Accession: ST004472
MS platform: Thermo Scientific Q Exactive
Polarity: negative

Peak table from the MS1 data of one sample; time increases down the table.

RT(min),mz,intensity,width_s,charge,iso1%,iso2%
1.36,113.035,3.9e4,72,-,-,-
1.36,269.212,3.9e4,15,-,-,-
1.36,99.020,3.9e4,34,-,-,-
1.37,121.071,5.2e4,28,-,-,-
1.37,72.009,4.9e4,33,-,-,-
1.38,157.123,3.1e5,70,-,-,-
1.39,102.056,1.3e5,38,-,-,-
1.41,209.934,6.9e4,45,-,-,-
1.42,210.931,2.8e5,52,-,-,-
1.42,114.897,6.8e4,18,-,-,-
1.43,156.990,7.0e4,83,-,-,-
1.44,137.986,8.6e4,84,-,-,-
1.48,286.912,8.5e4,55,-,-,-
1.49,114.975,6.6e4,14,-,-,-
1.50,252.884,5.5e4,57,-,-,-
1.55,149.944,5.9e4,72,-,-,-
1.64,80.916,1.3e5,84,-,-,-
1.69,114.975,6.4e4,5,-,-,-
1.69,254.882,5.4e4,55,-,-,-
1.70,147.946,1.2e5,73,-,-,-
1.71,173.957,5.4e4,33,-,-,-
1.73,114.976,5.8e4,3,-,-,-
1.75,313.931,6.5e4,77,-,-,-
1.76,114.896,5.6e4,3,-,-,-
1.83,232.924,7.7e4,59,-,-,-
1.91,173.957,5.6e4,9,-,-,-
1.95,100.946,5.0e4,7,-,-,-
1.98,298.942,2.4e5,8,1,5,-
1.98,98.949,1.6e5,8,-,-,-
1.98,489.277,1.3e5,8,1,25,-
2.02,473.282,1.6e5,9,1,33,-
2.02,337.205,8.0e4,9,1,17,-
2.02,321.210,3.8e4,9,-,-,-
2.03,98.956,4.2e4,10,-,-,-
2.04,265.147,3.6e5,9,1,11,4
2.04,309.174,1.2e5,9,1,15,-
2.04,218.979,6.4e4,9,-,-,-
2.04,381.231,4.5e4,9,1,19,-
2.08,325.184,3.8e5,9,1,17,-
2.08,311.168,3.5e5,9,1,17,-
2.08,339.199,1.8e5,8,1,18,-
2.08,250.144,1.1e5,9,1,12,-
2.08,172.991,9.1e4,9,-,-,-
2.08,353.200,6.6e4,9,1,16,-
2.08,485.133,3.8e4,7,-,-,-
2.08,499.149,3.8e4,9,-,-,-
2.09,315.136,2.5e5,8,1,15,-
2.09,328.064,5.1e4,9,-,-,-
2.10,148.906,1.5e5,55,-,-,-
2.10,158.987,5.6e4,10,-,-,-
2.11,297.153,1.1e5,8,1,17,-
2.12,283.110,8.5e4,7,1,15,-
2.13,114.897,4.6e4,14,-,-,-
2.15,156.012,7.0e4,9,-,-,-
2.15,114.975,4.6e4,3,-,-,-
2.17,126.950,4.2e4,11,-,-,-
2.19,188.905,6.8e4,72,-,-,-
2.19,126.859,4.4e4,7,-,-,-
2.20,243.992,8.1e4,12,-,-,-
2.20,300.870,6.2e4,65,-,-,-
2.22,114.975,3.8e4,10,-,-,-
2.28,239.129,5.7e4,7,1,14,-
2.29,194.905,2.2e5,68,-,-,-
2.29,118.918,7.8e4,20,-,-,-
2.30,126.952,7.9e4,5,-,-,-
2.30,248.080,4.3e4,5,-,-,-
2.31,126.951,3.9e4,12,-,-,-
2.36,126.953,6.1e4,5,-,-,-
2.37,236.953,7.3e4,78,-,-,-
2.37,137.024,6.5e4,19,-,-,-
2.37,272.883,5.4e4,64,-,-,-
2.37,84.951,4.2e4,12,-,-,-
2.38,246.007,1.6e5,11,1,9,-
2.38,82.954,1.1e5,9,-,-,-
2.38,278.000,9.8e4,86,-,-,-
2.38,136.863,3.9e4,17,-,-,-
2.39,339.326,5.5e4,6,1,26,-
2.40,327.233,3.8e4,5,-,-,-
2.41,297.279,4.6e4,6,-,-,-
2.42,91.022,1.4e5,2,-,-,-
2.43,167.037,1.1e5,2,-,-,-
2.43,567.535,1.1e5,5,1,48,-
2.44,379.252,2.3e5,5,1,17,-
2.44,255.101,2.3e5,3,-,-,-
2.44,343.285,2.1e5,5,1,24,12
2.44,134.865,1.0e5,27,-,-,-
2.44,134.894,8.1e4,29,-,-,-
2.44,194.855,4.0e4,15,-,-,-
2.44,94.951,4.0e4,12,-,-,-
2.44,136.891,3.8e4,25,-,-,-
2.45,371.077,7.1e4,3,-,-,-
2.45,141.067,4.6e4,46,-,-,-
2.45,327.181,4.6e4,5,-,-,-
2.45,329.269,4.2e4,5,-,-,-
2.46,269.248,3.9e5,6,1,17,-
2.46,357.937,4.3e4,13,-,-,-
2.47,279.232,3.0e5,6,1,17,-
2.47,283.418,2.3e5,6,-,-,-
2.47,539.503,2.0e5,5,1,54,-
2.47,915.597,6.8e4,7,-,-,-
